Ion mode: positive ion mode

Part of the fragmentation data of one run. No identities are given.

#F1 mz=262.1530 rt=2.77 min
TALL (above 30% of base peak): 246.1206	247.1266
MEDIUM (10-30%): 186.0970	187.1059	203.1375	232.1037	262.1528
SHORT (below 10%): 117.0748	130.0720	144.0855	145.0685	145.0925	146.0689	146.1010	147.0701	160.1202	172.0813	173.0886	188.1121	200.1138	202.1290	204.1424	205.0807	206.0887	233.1095	248.1307

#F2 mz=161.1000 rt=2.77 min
TALL (above 30% of base peak): 77.0428	91.0584	103.0586	105.0742	115.0594	117.0739	121.0695	127.0594	128.0660	131.0542	145.0705	146.0767
MEDIUM (10-30%): 116.0654	132.0594
SHORT (below 10%): 78.0450	79.0570	89.0368	93.0720	102.0509	104.0631	106.0788	107.0532	118.0791	129.0741	133.0706	133.1077	141.0752	147.0799

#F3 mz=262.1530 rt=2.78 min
TALL (above 30% of base peak): 246.1197	247.1272
MEDIUM (10-30%): 186.0983	187.1047	203.1377	232.1050	262.1514
SHORT (below 10%): 91.0592	105.0758	131.0543	131.0800	145.0724	145.0922	146.0670	146.1003	147.0783	160.0821	160.1157	162.1104	172.0795	173.0915	188.1107	202.1290	204.1409	205.0805	206.0882	233.1071	248.1308

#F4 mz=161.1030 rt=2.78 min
TALL (above 30% of base peak): 77.0429	91.0589	103.0591	105.0749	115.0588	121.0714	127.0592	131.0541	145.0699	146.0797
MEDIUM (10-30%): 117.0741	128.0688	132.0564
SHORT (below 10%): 78.0465	79.0576	92.0630	93.0772	102.0515	104.0633	107.0550	116.0659	118.0777	120.0608	129.0733	131.0867	133.0680	147.0801	161.1018

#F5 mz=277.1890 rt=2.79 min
TALL (above 30% of base peak): 179.1141	235.1770
MEDIUM (10-30%): 123.0486	132.9096	133.9173	149.9124	217.1671	236.1783
SHORT (below 10%): 91.0581	95.0543	105.0735	107.0519	115.0588	117.0767	124.0514	129.0730	131.0904	142.0710	150.9206	151.9256	159.0866	159.1252	163.0797	167.9249	180.1183	181.1201	219.1465	220.1525

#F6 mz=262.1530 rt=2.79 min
TALL (above 30% of base peak): 246.1205	247.1255	262.1532
MEDIUM (10-30%): 186.0977	187.1040	203.1387	232.1040
SHORT (below 10%): 91.0567	98.1067	130.0715	131.0801	144.0878	145.0697	146.0634	146.1040	147.0714	160.1196	161.1175	172.0807	188.1105	200.1101	202.1308	204.1393	205.0821	206.0712	206.0916	207.0876	248.1319

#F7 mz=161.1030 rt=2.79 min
TALL (above 30% of base peak): 77.0424	91.0577	103.0584	105.0744	115.0578	121.0683	127.0593	131.0543	145.0689	146.0774
MEDIUM (10-30%): 116.0662	117.0743	128.0686	129.0724	132.0565
SHORT (below 10%): 79.0633	89.0385	92.0649	104.0614	106.0774	107.0548	117.1271	122.0726	126.0490	131.0948	133.0751	144.0596	147.0753

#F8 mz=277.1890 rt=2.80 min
TALL (above 30% of base peak): 132.9074	133.9165	149.9143	179.1130	235.1765
MEDIUM (10-30%): 123.0499	131.0896	150.9196	151.9251	167.9240	217.1621	236.1825
SHORT (below 10%): 107.0551	107.0864	115.0583	130.0787	134.9034	135.9126	143.0905	159.1197	163.0765	168.1002	169.9071	173.1024	177.1341	180.1147	181.1152	219.1445

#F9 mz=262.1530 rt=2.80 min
TALL (above 30% of base peak): 203.1356	246.1208	247.1283	262.1537
MEDIUM (10-30%): 187.1027	232.1033
SHORT (below 10%): 91.0583	103.0604	131.0543	133.9078	146.0806	146.1022	147.1001	151.9256	153.0692	160.1186	161.1086	172.0822	173.0893	186.1003	188.1149	202.1290	205.0831	206.0859	220.2587	233.1037	248.1254	248.8199

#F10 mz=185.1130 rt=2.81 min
TALL (above 30% of base peak): 77.0427	91.0568	103.0589	104.0556	115.0587	117.0734	170.0897	185.1166
MEDIUM (10-30%): 89.0432	101.0431	117.0577	118.0740	142.0700	143.0753	144.0897	169.0818
SHORT (below 10%): 90.0473	92.0592	102.0472	116.0572	119.0663	127.0578	128.0529	131.0721	141.0744	155.0680	156.0821	168.0773

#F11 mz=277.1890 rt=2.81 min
TALL (above 30% of base peak): 132.9094	133.9164	149.9120	150.9188	151.9281	179.1126	235.1758
MEDIUM (10-30%): 117.0632	123.0503	129.0715	131.0907	134.9181	151.9090	167.9231	168.9263	198.9380	201.0514	217.1626	236.1814
SHORT (below 10%): 105.0724	117.0743	144.0637	146.0267	169.9216	180.1081	201.1334	204.0838	220.1613

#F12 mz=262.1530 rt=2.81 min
TALL (above 30% of base peak): 246.1192
MEDIUM (10-30%): 186.0964	203.1324	206.0879	247.1289	262.1521
SHORT (below 10%): 91.0573	115.0601	130.0702	131.0805	132.0555	133.9106	134.0632	145.0627	146.1024	147.0835	150.9180	160.1230	172.0827	185.0750	187.1043	187.1175	204.1447	205.0821	206.0994	206.1975	232.1029	247.1081

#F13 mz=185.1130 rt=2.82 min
TALL (above 30% of base peak): 91.0590	103.0585	104.0608	115.0588	116.0577	185.1163
MEDIUM (10-30%): 77.0457	78.0470	89.0428	117.0629	118.0702	127.0604	128.0658	143.0778	144.0865	158.1254
SHORT (below 10%): 72.9416	102.0533	104.0488	104.8914	117.0778	129.0598	129.0792	156.0829	167.0870	169.0768	172.1049	181.1034

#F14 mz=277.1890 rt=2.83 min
TALL (above 30% of base peak): 132.9097	133.9164	149.9143	150.9194	179.1133
MEDIUM (10-30%): 150.9088	151.9292	167.9242	201.0532	235.1779
SHORT (below 10%): 95.0099	105.0720	120.0832	129.0756	131.0936	152.9303	154.9189	168.9278	168.9419	173.0558	177.9130	180.9280	185.9384	195.9179	198.9298	207.0908	217.1720	220.9784

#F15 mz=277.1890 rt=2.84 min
TALL (above 30% of base peak): 132.9093	133.9149	149.9117	150.9199	167.9256
MEDIUM (10-30%): 151.9253	179.1133	180.1052	235.1796
SHORT (below 10%): 91.0574	107.0508	117.0765	122.0912	123.0473	129.0676	138.9594	142.0851	150.9088	152.9369	153.9258	159.1230	177.9093	180.9341	198.9277	201.0461	207.1057	219.1422	235.1978

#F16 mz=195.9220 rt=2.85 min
TALL (above 30% of base peak): 138.9571
MEDIUM (10-30%): 72.9405	92.0625	143.0846	156.9655	168.0908
SHORT (below 10%): 77.0434	96.9621	98.0655	109.9670	120.9469	120.9547	135.0553	140.9536	152.0692	158.0052	167.0650	174.9804

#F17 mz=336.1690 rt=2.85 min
TALL (above 30% of base peak): 91.0590	95.0534	119.0519	123.0483	157.0948	170.1028	172.1199
MEDIUM (10-30%): 77.0421	107.0546	120.0578	147.0461	155.0861	156.0889	167.0892	171.1102	173.8894	182.1010	184.1209	186.0985	197.0844	258.9025	276.9131
SHORT (below 10%): 121.0663	173.1376	187.1041	193.0989	209.8814	276.8877

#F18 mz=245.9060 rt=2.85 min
TALL (above 30% of base peak): 120.9512	124.0927	149.9119	165.9198	167.9270
MEDIUM (10-30%): 66.0386	81.0737	84.0717	91.0576	97.0803	104.0548	106.0686	131.0570	132.9026	138.9706	142.0849	147.9147	147.9256	148.0922	150.9173	150.9288	171.1113	191.0758	228.1060

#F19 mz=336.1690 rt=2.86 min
TALL (above 30% of base peak): 119.0539	123.0484	156.0882	157.0925	170.1023	171.1091	172.1175
MEDIUM (10-30%): 91.0576	95.0570	107.0551	115.0538	121.0672	173.1227	184.1208	200.1138	228.1096	257.9980	258.8960	276.9045
SHORT (below 10%): 103.0601	124.0525	155.0896	158.1009	168.0927	187.1041	197.0908	264.9774	279.0385

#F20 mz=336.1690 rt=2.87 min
TALL (above 30% of base peak): 95.0536	107.0518	119.0534	123.0492	156.0856	157.0945	170.1019	171.1077	172.1211	276.9088
MEDIUM (10-30%): 91.0596	92.0626	103.0591	108.0571	147.0466	173.1222	183.1097	184.1202	211.0605	227.8905	257.8844	258.9074
SHORT (below 10%): 117.0767	121.0727	158.0970	209.1021	228.1142	277.9152

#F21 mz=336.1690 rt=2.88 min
TALL (above 30% of base peak): 119.0547	123.0560	147.0515	157.0973	170.1043	171.1097	172.1190	276.9149
MEDIUM (10-30%): 91.0569	95.0559	107.0535	118.0685	124.0604	141.0748	155.0947	156.0823	169.0897	172.0784	173.1181	182.1003	184.1158	187.0943	207.1046	214.0946	227.8849	248.0923	258.8953	260.8981

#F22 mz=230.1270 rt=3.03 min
TALL (above 30% of base peak): 168.0836	169.0967	170.1008	184.1174
MEDIUM (10-30%): 115.0562	127.0572	128.0624	153.0772	154.0670	156.0883	167.0699	171.1067	185.1204	214.0915
SHORT (below 10%): 77.0425	79.0566	91.0571	105.0759	117.0738	129.0699	131.0693	133.0501	141.0777	154.0808	155.0724	155.0932	167.0943	183.0947

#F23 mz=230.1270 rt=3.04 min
TALL (above 30% of base peak): 128.0668	129.0696	141.0742	155.0878	168.0862	170.1008	184.1196
MEDIUM (10-30%): 91.0593	115.0564	117.0771	127.0563	156.0842	169.0927	171.1059	182.1091	186.0981
SHORT (below 10%): 78.0497	79.0644	91.0477	130.0574	143.0889	149.1199	152.0619	157.1016	168.1663	185.1150	185.1288	188.1153

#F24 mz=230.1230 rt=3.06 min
TALL (above 30% of base peak): 128.0658	153.0748	155.0855	168.0860	170.1033	184.1184
MEDIUM (10-30%): 70.0641	91.0551	106.0680	141.0767	142.0781	156.0868	169.0905	171.1075	184.1044	185.1227
SHORT (below 10%): 94.0708	107.0639	115.0503	115.0604	127.0598	130.0745	144.0788	154.0724	154.0912	157.0961	180.8368	217.1192

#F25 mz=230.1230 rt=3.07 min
TALL (above 30% of base peak): 115.0619	128.0640	129.0718	156.0838	168.0920	170.1009	184.1212	230.1209
MEDIUM (10-30%): 91.0603	130.8963	141.0750	152.0687	153.0765	155.0921	169.0920	171.0953	185.1266	218.0945
SHORT (below 10%): 93.0615	127.0560	131.0200	132.0621	149.0544	154.0700	155.0737	157.1004	166.0987	204.0842

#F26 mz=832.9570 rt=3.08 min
TALL (above 30% of base peak): 832.9556
MEDIUM (10-30%): 197.1362	198.1289	568.3203	602.8492	681.3954	725.0096	762.4025	762.9279	806.4449	811.4432	815.4103	823.9641	824.4573
SHORT (below 10%): 567.3060	667.3641	704.8378	718.3404	726.8400	727.3360	762.8926	763.9348	776.9403	797.4539	809.9494	810.9399	819.4293	819.9797

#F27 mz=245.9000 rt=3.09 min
TALL (above 30% of base peak): 103.0596	124.0892	149.9137
MEDIUM (10-30%): 120.0812	131.0541	132.9072	144.0509	150.9211	167.9211	191.0084	207.0196	234.1076
SHORT (below 10%): 73.0522	77.0448	77.0497	77.0567	89.0454	100.9403	107.0594	119.0917	128.0706	147.9159	148.0972	160.0313	165.9299	176.1067	185.9341	207.0457

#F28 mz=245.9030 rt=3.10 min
TALL (above 30% of base peak): 103.0589	124.0924	131.0526	149.9118
MEDIUM (10-30%): 77.0421	104.0645	116.0542	132.0651	132.9100	148.0910	205.0921
SHORT (below 10%): 66.0340	91.0599	102.0504	115.0057	116.1067	117.0763	118.0920	124.1294	125.0938	144.0488	150.9173	152.0709	156.0851	190.9407	191.0119	204.1835	208.0394

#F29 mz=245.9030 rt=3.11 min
TALL (above 30% of base peak): 103.0591	131.0539
MEDIUM (10-30%): 77.0437	132.9051	144.0577	149.9145	167.9211	173.0396
SHORT (below 10%): 77.0944	104.0572	104.0670	104.9571	107.0629	116.0559	120.9577	124.0897	125.0910	132.0596	138.1011	144.0423	150.9202	160.9740	165.9282	168.9387	175.9870	190.9394	204.1006	218.1018

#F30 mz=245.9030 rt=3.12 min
TALL (above 30% of base peak): 103.0573	131.0550
MEDIUM (10-30%): 94.0696	116.0550	124.0907	132.9090	144.0536	148.0958	149.9102
SHORT (below 10%): 89.0454	89.9429	102.0502	104.0606	107.0652	117.0573	120.0862	136.9096	141.0172	142.0720	145.0463	147.9269	150.9218	157.9836	165.1081	165.1183	165.9318	167.9212	205.0883

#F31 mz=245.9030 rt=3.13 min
TALL (above 30% of base peak): 103.0582	149.9108
MEDIUM (10-30%): 77.0414	120.9608	124.0917	131.0557	132.9048	144.0495
SHORT (below 10%): 83.0635	102.0514	103.0817	104.0642	107.0666	115.0579	116.0496	116.0580	130.9139	145.0611	146.0979	150.9148	153.9331	182.0866	208.0411	218.0654	220.0899	228.0938	229.0876	230.1073

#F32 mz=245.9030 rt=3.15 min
TALL (above 30% of base peak): 103.0595	124.0940	131.0565
MEDIUM (10-30%): 77.0433	108.0660	116.0519	117.0597	132.9105	145.0563	145.9061	149.9151	167.9199	167.9301
SHORT (below 10%): 78.0436	91.0630	117.0869	120.9537	132.0867	144.0405	144.0506	148.9222	149.1258	149.8986	150.9185	166.0690	167.9334	186.1090	202.0888

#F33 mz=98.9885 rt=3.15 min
TALL (above 30% of base peak): 80.9740
MEDIUM (10-30%): 62.9694	64.8445	98.9851

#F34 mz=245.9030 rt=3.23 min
TALL (above 30% of base peak): 124.0910	132.9066	149.9117
MEDIUM (10-30%): 83.0602	147.9195	148.0984	167.9236
SHORT (below 10%): 67.0570	91.0652	97.0114	103.0624	125.0928	130.9215	143.0771	144.0922	144.9110	149.1425	150.9223	152.0639	159.1178	161.0673	164.9096	165.0582	166.0780	168.9274	202.0799	220.0846	233.1192

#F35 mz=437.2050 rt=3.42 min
TALL (above 30% of base peak): 437.2068
MEDIUM (10-30%): 184.1165
SHORT (below 10%): 72.0792	85.0882	96.0517	108.0890	109.1076	110.0677	114.0943	147.1150	150.1320	151.1149	162.1286	163.1334	164.1558	166.1285	169.0788	173.1118	183.1106	210.1394	218.1949	233.2220	236.2031	244.1172	261.2009	304.1361	311.2234	349.2817

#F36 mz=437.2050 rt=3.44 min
TALL (above 30% of base peak): 437.2098
MEDIUM (10-30%): 166.1255
SHORT (below 10%): 70.0683	105.0776	110.0651	120.0850	132.1081	138.1332	152.1138	160.0923	163.1437	165.0914	167.1294	175.1420	176.1478	184.1184	192.1442	218.1936	232.2207	276.2408	278.2198	279.2177	280.2672	292.2426	297.2046	303.1272	353.8163	420.2859

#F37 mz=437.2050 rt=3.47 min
TALL (above 30% of base peak): 166.1287	437.2113
MEDIUM (10-30%): 292.1844
SHORT (below 10%): 91.0552	91.0630	96.0488	98.0660	110.0674	110.0935	113.0733	115.0529	136.1217	147.1079	166.1620	184.1178	189.1184	218.2035	219.1852	236.2038	237.1391	259.0949	278.2179	286.8473	303.1322	349.1511	364.0611	401.2379	430.0034

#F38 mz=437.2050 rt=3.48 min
TALL (above 30% of base peak): 437.2065
MEDIUM (10-30%): 303.1302
SHORT (below 10%): 124.0872	130.0704	135.1078	151.1366	152.1073	153.0824	160.1235	165.0753	166.1230	180.1407	192.1384	194.0892	202.1515	213.1334	217.0444	230.2528	232.2149	250.2249	262.1258	299.3289	303.1423	304.1348	309.2214	336.1669	341.8412	396.8183

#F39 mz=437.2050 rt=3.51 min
TALL (above 30% of base peak): 437.2045
MEDIUM (10-30%): 303.1291
SHORT (below 10%): 110.0571	110.0712	110.1010	120.0834	131.0646	131.0931	146.0614	159.0517	165.1284	166.1310	184.1268	186.0555	193.1278	218.1565	219.1958	230.1428	237.1298	250.2160	259.1014	278.2204	283.1291	291.1297	295.3542	325.2127	327.7868	418.3589

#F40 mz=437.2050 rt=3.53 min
TALL (above 30% of base peak): 437.2050
MEDIUM (10-30%): 303.1257
SHORT (below 10%): 126.9938	131.0465	137.0844	146.1055	151.0778	161.1158	161.1299	166.1265	167.0901	167.1485	176.1115	196.0201	196.1189	199.0977	203.0197	234.1690	236.2175	259.0138	265.0578	274.2271	275.1554	304.1294	349.1649	403.1407	414.8509	432.1368

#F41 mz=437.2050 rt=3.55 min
TALL (above 30% of base peak): 437.2018
SHORT (below 10%): 108.0846	109.0673	127.9581	138.0699	141.0783	149.1011	166.1311	167.1715	168.0792	192.1395	195.1637	198.8832	218.2002	221.1158	222.0448	232.1743	241.1710	251.1208	261.2389	269.0380	291.2107	303.1320	307.1252	307.2674	348.9088	356.1909	395.2168

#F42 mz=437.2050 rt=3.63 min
TALL (above 30% of base peak): 437.2054
MEDIUM (10-30%): 431.7690
SHORT (below 10%): 70.0639	96.0475	110.0671	128.0697	130.0764	135.1198	136.0932	145.0674	165.0534	166.1326	167.1442	168.1118	183.1074	194.0827	194.1312	196.0915	206.0676	210.1848	216.9775	224.1065	233.1166	236.2042	250.0588	251.0816	303.1340	323.3153

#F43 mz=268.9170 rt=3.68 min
TALL (above 30% of base peak): 91.0576
MEDIUM (10-30%): 136.0664	165.0753	166.0828
SHORT (below 10%): 72.0477	107.0886	124.9942	130.0722	135.0803	136.1315	147.0838	147.0975	157.1010	157.1143	167.0984	171.0752	178.0734	180.9241	189.9575	198.9345	199.9385	212.1168

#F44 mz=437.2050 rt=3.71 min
TALL (above 30% of base peak): 437.2059
MEDIUM (10-30%): 299.1351	304.1433
SHORT (below 10%): 70.0711	97.0914	123.0588	161.1445	163.1781	191.1669	196.1189	198.1283	203.0967	206.0365	208.1693	218.8026	218.9273	219.0316	223.0609	226.2582	254.2547	259.0956	267.0047	268.2757	279.1993	280.1492	303.1396	345.8625	349.1429

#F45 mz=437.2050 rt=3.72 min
TALL (above 30% of base peak): 437.2107
MEDIUM (10-30%): 149.0734	304.1492	324.3389
SHORT (below 10%): 86.0983	97.0794	98.9921	131.0934	156.0911	159.0701	166.1285	186.1073	196.1748	204.0616	209.2167	271.1273	285.0864	292.1505	302.2120	377.2001	413.2192	414.8364

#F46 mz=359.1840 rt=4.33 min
TALL (above 30% of base peak): 118.0699	144.0854	146.0649	157.0942	172.1182	184.1186
MEDIUM (10-30%): 91.0582	119.0729	130.0687	142.0707	143.0786	156.0854	170.0675	188.0776
SHORT (below 10%): 115.0586	117.0621	117.0724	127.0626	128.0669	129.0747	145.0867	147.0669	158.0962	160.0810	173.1225	185.1215	230.1245	313.1810

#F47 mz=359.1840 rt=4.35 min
TALL (above 30% of base peak): 118.0701	130.0693	144.0854	146.0652	157.0940	172.1180	184.1198
MEDIUM (10-30%): 91.0589	143.0789	156.0847	188.0750
SHORT (below 10%): 115.0585	117.0625	117.0782	119.0709	127.0598	131.0742	141.0756	142.0740	147.0687	153.0786	155.0898	158.0962	170.0670	171.1096	173.1201	185.1180	230.1252

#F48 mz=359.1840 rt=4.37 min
TALL (above 30% of base peak): 118.0693	144.0857	146.0655	157.0943	172.1176	184.1192
MEDIUM (10-30%): 91.0578	115.0582	130.0690	143.0774	188.0750
SHORT (below 10%): 117.0599	117.0762	119.0749	129.0733	131.0905	142.0662	145.0891	147.0668	155.0896	156.0868	158.0992	170.0657	170.1028	171.1092	173.1200	185.1193	186.1291

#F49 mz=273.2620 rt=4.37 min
TALL (above 30% of base peak): 212.2449	230.2566	231.2590
MEDIUM (10-30%): 87.0596	130.9152	255.2510
SHORT (below 10%): 71.0920	85.1040	105.0767	121.1002	132.9052	132.9151	145.9185	147.9105	156.0722	157.1057	163.9149	165.9236	173.9388	188.2350	196.9176	213.2486	256.2553	269.8476	270.8687

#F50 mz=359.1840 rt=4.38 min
TALL (above 30% of base peak): 118.0694	130.0699	144.0867	146.0649	157.0950	172.1179	184.1177
MEDIUM (10-30%): 91.0576	143.0784	147.0654
SHORT (below 10%): 103.0602	115.0597	117.0750	119.0740	128.0670	131.0736	142.0691	153.0732	155.0911	156.0884	158.0951	170.0630	173.1218	173.1406	185.1219	188.0747	230.1278	240.8910

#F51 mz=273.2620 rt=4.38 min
TALL (above 30% of base peak): 230.2554
MEDIUM (10-30%): 212.2454	255.2533
SHORT (below 10%): 71.0886	72.0899	84.9074	85.1048	87.0587	105.0726	114.0897	116.0634	130.9219	131.9222	132.9075	134.9001	148.9205	156.0839	175.1057	192.9093	213.2358	213.2466	213.2533	231.2452	231.2563	231.2648	232.8438	236.9421	256.2459
